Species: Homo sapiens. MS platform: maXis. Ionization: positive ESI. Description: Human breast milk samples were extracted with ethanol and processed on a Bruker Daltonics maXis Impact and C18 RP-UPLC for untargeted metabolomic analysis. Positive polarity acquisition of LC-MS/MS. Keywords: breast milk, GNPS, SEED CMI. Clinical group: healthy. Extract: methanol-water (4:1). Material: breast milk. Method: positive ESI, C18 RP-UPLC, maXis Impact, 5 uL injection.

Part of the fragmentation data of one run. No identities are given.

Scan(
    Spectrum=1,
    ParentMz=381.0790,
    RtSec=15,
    mass=np.array([104.109, 138.060, 252.156, 381.079]),
    y=np.array([29, 32, 20, 999])
)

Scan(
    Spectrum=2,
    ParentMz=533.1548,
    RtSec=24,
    mass=np.array([182.033, 191.039, 200.043, 242.054, 251.059, 261.028, 263.061, 272.065, 279.037, 281.072, 321.052, 344.087, 353.090, 354.095, 362.096, 363.061, 363.101, 381.068]),
    y=np.array([136, 333, 202, 42, 38, 92, 206, 443, 98, 235, 132, 106, 381, 39, 999, 32, 64, 50])
)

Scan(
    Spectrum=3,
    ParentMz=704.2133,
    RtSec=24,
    mass=np.array([145.049, 163.059, 325.113, 353.091, 362.096, 365.105, 366.110]),
    y=np.array([58, 126, 46, 35, 338, 999, 60])
)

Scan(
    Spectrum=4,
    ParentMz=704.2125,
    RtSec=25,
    mass=np.array([145.049, 163.060, 272.065, 325.114, 353.091, 362.097, 365.105, 366.109]),
    y=np.array([52, 153, 34, 54, 47, 323, 999, 66])
)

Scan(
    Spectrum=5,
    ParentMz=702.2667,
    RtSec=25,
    mass=np.array([127.039, 145.049, 163.060, 164.062, 272.064, 281.071, 325.113, 343.125, 344.087, 353.091, 362.096, 363.099, 365.106]),
    y=np.array([56, 193, 644, 39, 99, 61, 206, 43, 46, 177, 999, 46, 119])
)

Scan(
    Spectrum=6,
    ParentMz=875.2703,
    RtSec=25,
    mass=np.array([353.093, 362.096, 363.098, 533.153, 533.655]),
    y=np.array([51, 999, 99, 105, 49])
)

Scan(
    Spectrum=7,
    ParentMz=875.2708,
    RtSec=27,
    mass=np.array([353.094, 362.097, 363.100, 533.155, 533.658]),
    y=np.array([40, 999, 65, 104, 36])
)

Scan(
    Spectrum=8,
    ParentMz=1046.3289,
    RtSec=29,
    mass=np.array([163.058, 325.111, 343.121, 362.097, 363.100, 364.098, 365.105, 533.156, 533.653, 534.154]),
    y=np.array([66, 77, 61, 999, 74, 32, 169, 437, 170, 82])
)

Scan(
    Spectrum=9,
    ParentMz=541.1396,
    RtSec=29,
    mass=np.array([97.031, 145.050, 163.061, 216.976, 234.986, 271.044, 275.994, 276.999, 278.005, 288.998, 290.006, 295.009, 301.001, 331.010, 337.022, 361.076, 379.036, 397.044]),
    y=np.array([106, 199, 150, 81, 179, 150, 99, 999, 110, 147, 94, 320, 79, 82, 170, 74, 273, 437])
)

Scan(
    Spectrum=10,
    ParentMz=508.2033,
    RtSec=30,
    mass=np.array([97.029, 120.080, 121.085, 131.048, 145.048, 149.058, 163.057, 166.085, 167.090, 204.081, 365.104]),
    y=np.array([38, 999, 112, 87, 44, 65, 31, 675, 60, 36, 196])
)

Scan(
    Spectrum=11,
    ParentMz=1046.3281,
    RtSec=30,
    mass=np.array([163.060, 325.109, 343.123, 362.096, 363.100, 364.098, 365.106, 533.156, 533.655, 534.157, 534.655]),
    y=np.array([69, 70, 43, 999, 102, 43, 120, 401, 170, 105, 42])
)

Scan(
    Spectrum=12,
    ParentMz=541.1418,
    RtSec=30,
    mass=np.array([97.030, 127.035, 145.047, 163.062, 172.973, 216.979, 228.983, 234.987, 261.030, 272.054, 277.000, 278.002, 288.999, 295.010, 337.024, 365.111, 379.032, 397.045]),
    y=np.array([139, 182, 118, 108, 104, 228, 107, 145, 107, 102, 999, 142, 304, 318, 260, 124, 354, 652])
)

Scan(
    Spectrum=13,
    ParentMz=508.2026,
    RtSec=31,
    mass=np.array([93.071, 120.080, 121.086, 138.056, 145.051, 149.069, 163.054, 166.087, 167.091, 168.062, 229.034, 288.997, 325.124, 353.092, 365.103, 366.121]),
    y=np.array([46, 999, 103, 32, 71, 43, 41, 850, 119, 66, 48, 35, 36, 73, 470, 37])
)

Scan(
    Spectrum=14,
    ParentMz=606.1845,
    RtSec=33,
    mass=np.array([144.068, 182.030, 191.040, 200.047, 242.053, 255.055, 262.084, 263.058, 264.067, 265.072, 272.063, 273.070, 281.075, 353.092, 362.099, 363.103, 365.113, 435.127]),
    y=np.array([72, 147, 80, 71, 91, 108, 67, 112, 470, 68, 226, 92, 194, 254, 999, 76, 80, 176])
)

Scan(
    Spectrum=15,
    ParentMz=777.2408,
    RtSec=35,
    mass=np.array([200.043, 210.967, 264.068, 277.008, 337.021, 353.089, 362.096, 363.097, 364.094, 397.039, 415.053, 426.109, 432.012, 433.019, 434.028, 435.017, 435.128, 436.137]),
    y=np.array([47, 55, 258, 95, 63, 119, 999, 123, 58, 181, 50, 53, 57, 368, 51, 62, 343, 86])
)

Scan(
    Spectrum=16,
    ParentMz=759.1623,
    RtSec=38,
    mass=np.array([189.003, 261.032, 279.038, 298.983, 321.051, 367.101, 382.090, 393.074, 414.982, 417.050, 419.045, 420.053, 435.056, 437.065, 483.102, 484.094, 603.144, 604.153]),
    y=np.array([103, 285, 295, 73, 573, 61, 62, 171, 74, 650, 231, 117, 457, 154, 999, 165, 525, 239])
)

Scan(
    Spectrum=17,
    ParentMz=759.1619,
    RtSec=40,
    mass=np.array([219.022, 261.030, 279.042, 321.049, 322.056, 365.109, 393.067, 393.177, 417.056, 435.055, 436.061, 437.054, 451.066, 483.102, 484.104, 531.871, 603.147, 759.166]),
    y=np.array([72, 278, 614, 459, 74, 72, 168, 69, 233, 389, 72, 152, 90, 999, 196, 70, 337, 74])
)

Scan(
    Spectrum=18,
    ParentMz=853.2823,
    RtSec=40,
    mass=np.array([126.055, 139.052, 144.077, 168.069, 204.088, 265.026, 321.064, 362.092, 365.102, 365.162, 366.131, 394.078, 451.064, 511.163, 512.173, 513.168, 545.581, 623.042]),
    y=np.array([48, 68, 33, 63, 192, 34, 37, 57, 240, 32, 62, 37, 39, 999, 179, 55, 36, 32])
)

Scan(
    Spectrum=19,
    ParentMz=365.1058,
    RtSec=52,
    mass=np.array([138.971, 142.973, 153.005, 203.047, 210.025, 219.016, 222.979, 264.917, 268.958, 276.903, 279.031, 281.055, 320.233, 365.102]),
    y=np.array([78, 59, 53, 50, 125, 80, 64, 55, 61, 50, 54, 80, 53, 999])
)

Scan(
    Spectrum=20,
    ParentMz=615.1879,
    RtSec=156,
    mass=np.array([301.074, 337.105, 338.107, 361.932, 490.482]),
    y=np.array([111, 999, 202, 30, 30])
)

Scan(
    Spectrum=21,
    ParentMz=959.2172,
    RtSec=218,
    mass=np.array([143.121, 183.148, 189.084, 189.124, 211.142, 212.147, 286.176, 287.181, 288.184, 385.236, 858.396, 858.903, 859.401]),
    y=np.array([31, 208, 39, 53, 277, 35, 999, 124, 31, 30, 37, 73, 32])
)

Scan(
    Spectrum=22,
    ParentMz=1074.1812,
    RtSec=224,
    mass=np.array([145.060, 183.149, 189.124, 211.142, 286.177, 287.182, 385.246, 693.441, 701.783, 774.690, 831.376, 867.721, 896.419, 927.991, 939.759, 940.124, 940.426, 946.447]),
    y=np.array([74, 202, 149, 342, 999, 115, 211, 93, 69, 67, 79, 82, 94, 67, 130, 95, 67, 76])
)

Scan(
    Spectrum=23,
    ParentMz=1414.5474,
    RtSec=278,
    mass=np.array([183.148, 185.165, 211.145, 213.160, 214.164, 226.119, 310.213, 311.217, 354.177, 395.302, 423.293, 453.249, 552.312, 862.488, 1361.011, 1361.510, 1362.013, 1414.557]),
    y=np.array([761, 471, 358, 799, 178, 295, 999, 196, 368, 303, 563, 453, 385, 232, 179, 298, 184, 716])
)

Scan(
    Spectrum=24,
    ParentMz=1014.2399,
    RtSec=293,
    mass=np.array([101.069, 183.149, 198.121, 205.115, 226.118, 227.126, 323.172, 339.167, 354.180, 397.217, 436.263, 438.243, 453.245, 511.286, 565.375, 624.377, 824.465, 946.526]),
    y=np.array([164, 234, 136, 259, 999, 168, 182, 192, 433, 149, 250, 151, 229, 235, 166, 349, 160, 226])
)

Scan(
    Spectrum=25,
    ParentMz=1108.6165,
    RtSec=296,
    mass=np.array([211.138, 226.121, 245.125, 345.177, 366.138, 408.254, 436.258, 459.248, 471.255, 555.314, 583.894, 598.311, 640.885, 697.370, 780.428, 798.901, 856.829, 1007.561]),
    y=np.array([76, 605, 85, 999, 88, 74, 94, 107, 85, 110, 73, 137, 90, 93, 158, 69, 72, 65])
)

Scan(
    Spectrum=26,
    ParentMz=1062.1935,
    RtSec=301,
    mass=np.array([169.133, 183.152, 211.144, 226.118, 227.127, 245.132, 309.154, 323.169, 325.188, 345.187, 354.181, 366.142, 436.262, 453.242, 487.262, 507.220, 598.304, 862.486]),
    y=np.array([152, 350, 418, 999, 165, 170, 223, 336, 272, 157, 174, 232, 192, 157, 168, 174, 173, 176])
)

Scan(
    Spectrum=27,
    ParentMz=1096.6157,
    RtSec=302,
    mass=np.array([183.150, 198.124, 211.145, 212.142, 226.119, 257.122, 323.167, 327.165, 342.183, 354.173, 436.250, 452.292, 470.243, 507.225, 624.366, 640.377, 862.473, 1060.622]),
    y=np.array([471, 376, 600, 204, 999, 196, 258, 414, 227, 337, 461, 211, 193, 259, 252, 191, 286, 191])
)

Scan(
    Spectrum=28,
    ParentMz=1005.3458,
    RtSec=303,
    mass=np.array([101.069, 126.058, 183.149, 197.127, 211.144, 226.120, 226.157, 257.121, 323.171, 325.186, 327.164, 339.200, 408.260, 436.260, 453.241, 470.242, 624.379, 663.411]),
    y=np.array([197, 184, 595, 195, 907, 999, 187, 170, 252, 216, 284, 181, 228, 182, 195, 171, 272, 216])
)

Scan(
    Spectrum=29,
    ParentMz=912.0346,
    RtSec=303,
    mass=np.array([103.053, 169.132, 171.111, 183.148, 197.129, 198.122, 204.087, 211.144, 212.147, 217.132, 226.119, 226.157, 323.170, 354.179, 487.274, 511.288, 571.301, 624.380]),
    y=np.array([132, 375, 130, 260, 144, 269, 153, 476, 161, 175, 999, 256, 358, 198, 142, 144, 142, 252])
)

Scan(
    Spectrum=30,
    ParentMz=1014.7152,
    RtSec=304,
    mass=np.array([129.100, 169.135, 183.149, 198.122, 211.145, 226.118, 323.173, 325.185, 327.165, 354.175, 436.255, 448.228, 470.240, 511.289, 533.305, 624.368, 640.372, 753.439]),
    y=np.array([147, 162, 541, 313, 559, 999, 282, 180, 203, 144, 304, 137, 161, 190, 160, 260, 326, 160])
)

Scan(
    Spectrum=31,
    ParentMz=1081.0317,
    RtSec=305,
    mass=np.array([183.149, 198.123, 211.144, 226.118, 226.154, 282.178, 309.156, 323.170, 327.166, 408.260, 436.255, 453.247, 470.241, 511.283, 572.325, 624.370, 697.366, 1059.612]),
    y=np.array([563, 285, 307, 999, 213, 179, 235, 326, 234, 226, 167, 164, 194, 183, 235, 234, 260, 186])
)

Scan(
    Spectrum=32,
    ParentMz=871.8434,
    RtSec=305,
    mass=np.array([110.072, 115.085, 129.102, 169.136, 183.149, 198.124, 217.133, 226.119, 226.158, 227.118, 233.131, 282.182, 323.172, 354.181, 507.218, 511.288, 624.377, 862.490]),
    y=np.array([219, 224, 230, 219, 700, 315, 352, 999, 235, 332, 180, 202, 321, 238, 264, 237, 218, 219])
)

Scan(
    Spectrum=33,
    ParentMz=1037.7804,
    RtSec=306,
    mass=np.array([183.152, 198.122, 211.144, 226.118, 226.154, 245.130, 282.177, 323.175, 325.188, 327.167, 354.181, 410.245, 436.255, 511.283, 566.325, 624.374, 862.469, 922.480]),
    y=np.array([698, 201, 584, 999, 195, 189, 172, 302, 166, 184, 260, 197, 409, 198, 167, 170, 271, 173])
)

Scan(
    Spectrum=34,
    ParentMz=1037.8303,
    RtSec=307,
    mass=np.array([101.071, 136.077, 183.149, 211.142, 226.118, 227.123, 230.111, 323.176, 325.227, 327.167, 340.154, 425.248, 436.256, 453.249, 473.232, 511.290, 598.304, 872.913]),
    y=np.array([224, 180, 434, 506, 999, 227, 168, 227, 151, 188, 155, 170, 370, 215, 287, 176, 157, 162])
)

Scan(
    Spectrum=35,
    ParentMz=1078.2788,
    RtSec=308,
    mass=np.array([110.070, 183.149, 197.128, 198.126, 203.121, 211.145, 226.120, 226.153, 245.131, 323.171, 354.177, 436.254, 453.243, 511.285, 598.302, 624.377, 697.370, 1059.617]),
    y=np.array([167, 370, 182, 145, 246, 231, 999, 196, 134, 312, 257, 233, 146, 172, 179, 176, 158, 200])
)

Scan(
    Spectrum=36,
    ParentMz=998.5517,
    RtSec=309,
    mass=np.array([101.071, 110.070, 183.149, 197.127, 198.123, 211.146, 226.118, 227.125, 243.145, 245.128, 286.140, 323.170, 327.164, 354.176, 436.253, 507.225, 624.379, 625.375]),
    y=np.array([247, 323, 735, 332, 294, 611, 999, 263, 268, 293, 294, 363, 302, 516, 388, 374, 273, 247])
)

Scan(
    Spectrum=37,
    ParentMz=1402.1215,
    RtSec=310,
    mass=np.array([183.146, 197.127, 198.126, 211.143, 226.118, 323.169, 327.166, 328.167, 408.266, 436.254, 470.239, 511.285, 540.321, 598.305, 624.372, 697.371, 755.451, 1059.616]),
    y=np.array([237, 205, 229, 340, 999, 367, 336, 219, 197, 534, 196, 330, 223, 229, 360, 207, 217, 199])
)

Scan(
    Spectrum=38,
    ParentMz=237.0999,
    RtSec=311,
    mass=np.array([98.996, 134.066, 149.015, 183.072, 189.057, 192.959, 201.079, 219.094, 219.178, 220.094, 237.099]),
    y=np.array([60, 68, 60, 126, 63, 53, 211, 152, 63, 92, 999])
)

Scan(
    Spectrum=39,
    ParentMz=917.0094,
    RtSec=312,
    mass=np.array([101.072, 169.137, 183.150, 197.126, 198.123, 211.143, 217.133, 226.118, 227.119, 323.169, 327.163, 339.205, 354.177, 436.254, 453.243, 624.372, 640.377, 729.401]),
    y=np.array([287, 272, 795, 266, 394, 577, 310, 999, 261, 596, 325, 271, 489, 398, 293, 279, 310, 267])
)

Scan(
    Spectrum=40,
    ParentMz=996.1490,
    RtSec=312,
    mass=np.array([110.070, 115.088, 183.150, 197.127, 198.124, 211.145, 226.117, 268.129, 286.140, 323.169, 327.166, 354.175, 399.221, 453.242, 511.290, 598.302, 624.372, 910.493]),
    y=np.array([155, 174, 394, 263, 151, 352, 999, 321, 235, 199, 203, 254, 177, 233, 148, 159, 156, 170])
)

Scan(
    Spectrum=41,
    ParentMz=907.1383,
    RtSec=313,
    mass=np.array([110.069, 155.117, 167.078, 169.134, 183.148, 197.130, 203.120, 211.144, 226.118, 226.157, 252.108, 323.171, 354.175, 436.252, 453.244, 507.223, 511.283, 525.340]),
    y=np.array([234, 225, 150, 149, 388, 268, 430, 404, 999, 256, 166, 197, 350, 262, 201, 219, 179, 187])
)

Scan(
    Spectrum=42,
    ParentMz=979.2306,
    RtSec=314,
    mass=np.array([169.133, 183.150, 198.129, 203.121, 205.117, 211.145, 226.119, 226.154, 260.103, 310.217, 323.168, 327.164, 353.215, 354.172, 436.256, 511.290, 624.369, 697.369]),
    y=np.array([321, 516, 251, 331, 184, 278, 999, 209, 178, 177, 188, 306, 200, 283, 204, 214, 284, 199])
)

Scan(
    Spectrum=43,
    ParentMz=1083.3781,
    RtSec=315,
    mass=np.array([183.148, 211.144, 226.119, 227.121, 268.128, 280.172, 286.139, 323.170, 339.203, 354.178, 381.210, 408.256, 436.254, 452.288, 453.248, 511.285, 533.315, 624.368]),
    y=np.array([675, 366, 999, 393, 248, 214, 240, 360, 250, 383, 217, 243, 483, 280, 343, 344, 236, 296])
)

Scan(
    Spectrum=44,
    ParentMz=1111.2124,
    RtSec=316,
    mass=np.array([183.149, 197.131, 198.121, 211.142, 226.118, 226.161, 268.167, 309.154, 318.148, 323.171, 354.175, 436.254, 453.248, 473.237, 480.321, 566.327, 911.501, 946.533]),
    y=np.array([378, 177, 225, 417, 999, 163, 315, 185, 156, 330, 164, 432, 201, 175, 197, 198, 167, 187])
)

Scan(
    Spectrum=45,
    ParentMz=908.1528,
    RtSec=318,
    mass=np.array([115.084, 183.147, 198.124, 203.119, 211.143, 217.132, 226.119, 226.153, 308.188, 323.161, 327.166, 340.180, 354.180, 361.200, 365.207, 436.259, 440.268, 452.212]),
    y=np.array([160, 679, 170, 265, 287, 218, 999, 237, 156, 173, 158, 142, 172, 142, 140, 300, 158, 156])
)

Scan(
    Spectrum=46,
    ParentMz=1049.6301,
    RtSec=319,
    mass=np.array([169.097, 183.149, 184.150, 197.128, 198.123, 203.117, 211.146, 226.118, 268.171, 280.163, 323.168, 354.179, 367.233, 436.258, 453.246, 624.368, 862.475, 889.533]),
    y=np.array([126, 559, 127, 128, 242, 178, 419, 999, 175, 154, 203, 178, 154, 321, 206, 167, 151, 134])
)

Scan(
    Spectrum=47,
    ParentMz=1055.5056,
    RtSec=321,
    mass=np.array([169.131, 183.151, 197.129, 198.123, 203.123, 211.143, 217.131, 226.119, 226.154, 227.124, 242.153, 309.156, 323.169, 408.259, 426.233, 436.249, 511.286, 624.368]),
    y=np.array([293, 999, 250, 214, 215, 451, 201, 741, 208, 255, 252, 267, 548, 251, 222, 346, 278, 264])
)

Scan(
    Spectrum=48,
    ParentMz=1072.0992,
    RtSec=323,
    mass=np.array([115.087, 183.149, 197.129, 211.143, 226.118, 226.156, 299.203, 309.154, 323.167, 327.169, 354.173, 367.223, 410.242, 436.255, 453.254, 470.245, 511.289, 624.378]),
    y=np.array([280, 893, 292, 532, 999, 238, 282, 232, 274, 311, 368, 274, 397, 351, 247, 246, 227, 266])
)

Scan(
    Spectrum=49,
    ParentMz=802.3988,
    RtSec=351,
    mass=np.array([110.073, 152.071, 220.041, 228.077, 250.046, 286.071, 337.272, 338.276, 339.276, 356.013, 401.110, 437.193, 457.987, 504.899, 556.304, 602.899, 664.356, 701.726]),
    y=np.array([70, 57, 221, 58, 92, 79, 999, 195, 150, 77, 56, 60, 55, 58, 133, 56, 68, 61])
)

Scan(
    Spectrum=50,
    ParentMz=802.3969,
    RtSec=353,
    mass=np.array([115.054, 179.072, 220.039, 235.082, 237.943, 251.010, 306.284, 307.182, 335.258, 337.275, 338.279, 428.211, 438.197, 447.830, 448.119, 556.307, 581.172, 644.575]),
    y=np.array([63, 61, 242, 56, 62, 62, 56, 65, 60, 999, 178, 69, 64, 63, 72, 131, 66, 72])
)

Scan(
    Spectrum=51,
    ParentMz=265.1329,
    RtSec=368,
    mass=np.array([192.049, 205.080, 211.103, 213.021, 229.113, 230.121, 247.124, 248.124, 250.858, 253.882, 265.131]),
    y=np.array([56, 60, 311, 48, 374, 61, 724, 141, 90, 50, 999])
)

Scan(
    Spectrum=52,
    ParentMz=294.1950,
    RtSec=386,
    mass=np.array([95.089, 98.977, 109.103, 121.032, 124.065, 131.000, 137.012, 149.012, 167.022, 168.026, 208.057, 223.051, 225.055, 239.132, 257.139, 257.215, 275.153, 276.159]),
    y=np.array([43, 82, 70, 55, 53, 352, 70, 438, 327, 84, 52, 72, 60, 155, 173, 155, 999, 112])
)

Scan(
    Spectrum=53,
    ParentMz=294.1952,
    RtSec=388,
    mass=np.array([100.990, 109.104, 110.103, 112.990, 131.002, 133.017, 149.011, 167.024, 169.019, 185.035, 190.036, 201.188, 223.046, 239.130, 257.140, 267.124, 275.153, 276.162]),
    y=np.array([62, 64, 55, 228, 385, 59, 426, 312, 72, 170, 102, 55, 153, 248, 420, 87, 999, 74])
)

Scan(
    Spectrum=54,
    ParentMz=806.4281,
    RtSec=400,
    mass=np.array([140.072, 152.070, 170.083, 276.059, 294.070, 341.307, 342.309, 350.149, 542.322, 543.331, 560.330, 561.336, 562.338, 590.345, 591.346, 608.343, 770.404, 806.432]),
    y=np.array([84, 129, 83, 60, 62, 834, 281, 98, 236, 63, 999, 380, 71, 126, 94, 76, 113, 65])
)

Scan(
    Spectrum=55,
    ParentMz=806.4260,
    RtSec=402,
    mass=np.array([140.071, 152.070, 188.088, 206.100, 220.036, 250.043, 294.075, 341.304, 342.306, 343.314, 350.143, 542.319, 560.333, 561.334, 562.337, 590.345, 591.341, 788.407]),
    y=np.array([161, 176, 87, 175, 135, 69, 55, 854, 220, 64, 47, 275, 999, 197, 63, 185, 105, 75])
)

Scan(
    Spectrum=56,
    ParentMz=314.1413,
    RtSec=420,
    mass=np.array([105.039, 134.986, 149.060, 151.045, 173.014, 191.004, 193.076, 213.038, 232.013, 239.130, 257.143, 269.090, 275.154, 277.145, 277.186, 279.182, 293.163, 309.131]),
    y=np.array([120, 56, 221, 105, 56, 119, 58, 60, 78, 213, 277, 73, 999, 70, 91, 59, 266, 136])
)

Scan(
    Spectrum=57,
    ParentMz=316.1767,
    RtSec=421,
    mass=np.array([105.032, 149.057, 187.009, 201.080, 219.180, 233.150, 239.132, 257.144, 269.094, 275.114, 275.151, 276.158, 277.183, 291.123, 293.162, 294.165, 309.149, 311.173]),
    y=np.array([55, 212, 36, 34, 39, 36, 126, 204, 44, 39, 999, 131, 42, 41, 407, 61, 36, 50])
)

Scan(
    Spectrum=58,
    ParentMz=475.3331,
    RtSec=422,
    mass=np.array([161.969, 177.029, 181.024, 193.072, 196.994, 219.952, 239.136, 257.143, 273.025, 275.152, 276.160, 277.187, 293.166, 315.045, 409.013, 421.222]),
    y=np.array([51, 46, 45, 50, 69, 46, 124, 128, 46, 999, 151, 62, 638, 73, 44, 58])
)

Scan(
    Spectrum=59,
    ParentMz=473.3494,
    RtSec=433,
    mass=np.array([112.028, 131.001, 149.011, 167.023, 217.128, 223.049, 224.054, 267.167, 285.171, 285.245, 303.184, 304.187, 321.195, 322.226, 322.729, 359.210, 377.220, 378.225]),
    y=np.array([272, 237, 234, 398, 511, 954, 103, 118, 283, 135, 999, 166, 173, 339, 163, 522, 383, 103])
)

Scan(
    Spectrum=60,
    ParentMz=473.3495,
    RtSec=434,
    mass=np.array([112.026, 131.002, 149.011, 167.022, 217.129, 223.049, 267.164, 285.175, 303.184, 304.190, 321.191, 322.227, 322.728, 323.228, 359.210, 360.215, 377.222, 378.225]),
    y=np.array([273, 209, 207, 296, 346, 848, 251, 420, 999, 147, 195, 473, 214, 111, 621, 174, 561, 110])
)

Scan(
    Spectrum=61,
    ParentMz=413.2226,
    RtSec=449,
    mass=np.array([98.986, 168.014, 184.074, 185.010, 190.959, 221.093, 228.975, 251.138, 258.122, 293.171, 311.192, 313.172, 320.201, 329.200, 337.204, 342.013, 357.152, 359.240]),
    y=np.array([72, 80, 207, 72, 92, 81, 91, 105, 97, 186, 693, 94, 73, 999, 296, 86, 75, 99])
)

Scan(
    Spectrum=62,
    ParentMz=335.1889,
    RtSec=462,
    mass=np.array([124.970, 140.986, 142.980, 146.994, 149.010, 153.992, 161.011, 163.003, 169.018, 179.002, 181.014, 189.006, 204.027, 211.024, 227.048, 317.178, 318.180, 335.193]),
    y=np.array([76, 207, 128, 74, 155, 146, 142, 119, 75, 77, 107, 288, 82, 88, 130, 845, 143, 999])
)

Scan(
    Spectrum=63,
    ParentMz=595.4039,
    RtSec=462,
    mass=np.array([317.179, 318.180, 319.155, 335.189, 336.192, 337.198]),
    y=np.array([477, 112, 45, 999, 170, 31])
)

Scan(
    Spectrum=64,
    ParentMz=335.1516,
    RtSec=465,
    mass=np.array([110.975, 118.981, 131.001, 140.984, 142.999, 153.992, 156.983, 165.026, 174.991, 190.006, 190.999, 217.067, 225.039, 241.174, 317.179, 318.180, 329.120, 333.151]),
    y=np.array([158, 178, 159, 255, 267, 147, 179, 137, 328, 190, 174, 137, 147, 139, 999, 151, 166, 265])
)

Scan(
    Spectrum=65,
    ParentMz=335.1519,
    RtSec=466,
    mass=np.array([154.998, 165.002, 169.009, 172.002, 172.988, 174.988, 175.024, 177.019, 185.011, 193.021, 201.041, 209.012, 215.034, 227.052, 317.181, 318.184, 329.119, 333.171]),
    y=np.array([309, 219, 240, 216, 237, 398, 259, 322, 216, 217, 228, 286, 257, 275, 999, 392, 247, 248])
)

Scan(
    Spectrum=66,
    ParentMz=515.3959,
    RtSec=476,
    mass=np.array([112.030, 131.001, 149.014, 167.021, 223.049, 231.142, 240.148, 295.193, 313.205, 313.273, 331.215, 332.221, 349.225, 350.257, 350.760, 387.242, 388.245, 405.250]),
    y=np.array([196, 146, 236, 324, 946, 752, 152, 252, 504, 154, 999, 163, 169, 731, 349, 679, 213, 436])
)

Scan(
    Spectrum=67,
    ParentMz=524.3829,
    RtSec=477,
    mass=np.array([95.084, 166.985, 177.001, 189.006, 208.998, 239.235, 241.024, 313.171, 313.274, 387.209, 402.217, 403.214, 404.211, 405.214, 406.215, 407.209, 423.222, 461.240]),
    y=np.array([128, 136, 128, 170, 154, 188, 398, 121, 579, 124, 218, 385, 209, 999, 136, 370, 128, 157])
)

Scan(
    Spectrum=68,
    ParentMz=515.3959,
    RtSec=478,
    mass=np.array([112.029, 131.001, 149.014, 167.024, 223.049, 231.142, 295.195, 313.207, 313.273, 331.216, 332.222, 349.226, 350.257, 350.762, 351.257, 387.242, 388.243, 405.253]),
    y=np.array([404, 133, 321, 243, 696, 492, 168, 325, 108, 999, 100, 94, 438, 95, 94, 312, 133, 203])
)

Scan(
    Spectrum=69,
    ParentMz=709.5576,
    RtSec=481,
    mass=np.array([353.267, 354.270, 363.267, 379.281, 380.285]),
    y=np.array([999, 161, 31, 817, 145])
)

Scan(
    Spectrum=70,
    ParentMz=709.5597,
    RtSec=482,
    mass=np.array([184.075, 353.266, 354.272, 379.282, 380.285, 381.293]),
    y=np.array([44, 998, 164, 999, 219, 31])
)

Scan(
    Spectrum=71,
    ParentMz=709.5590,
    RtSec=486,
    mass=np.array([353.266, 354.273, 379.282, 380.285]),
    y=np.array([413, 68, 999, 215])
)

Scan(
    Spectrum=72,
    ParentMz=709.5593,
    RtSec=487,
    mass=np.array([353.266, 354.269, 379.282, 380.286]),
    y=np.array([384, 77, 999, 196])
)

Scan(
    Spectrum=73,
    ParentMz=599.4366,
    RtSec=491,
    mass=np.array([303.219, 319.197, 320.197, 337.206, 338.208, 355.215]),
    y=np.array([33, 189, 51, 999, 175, 208])
)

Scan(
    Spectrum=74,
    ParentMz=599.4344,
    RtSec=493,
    mass=np.array([133.098, 171.029, 183.054, 184.077, 215.050, 243.018, 277.094, 319.196, 325.985, 337.205, 338.204, 338.987, 339.302, 352.172, 355.214, 407.759, 443.816, 449.933]),
    y=np.array([64, 54, 49, 48, 47, 50, 48, 183, 71, 999, 250, 53, 50, 70, 179, 55, 55, 57])
)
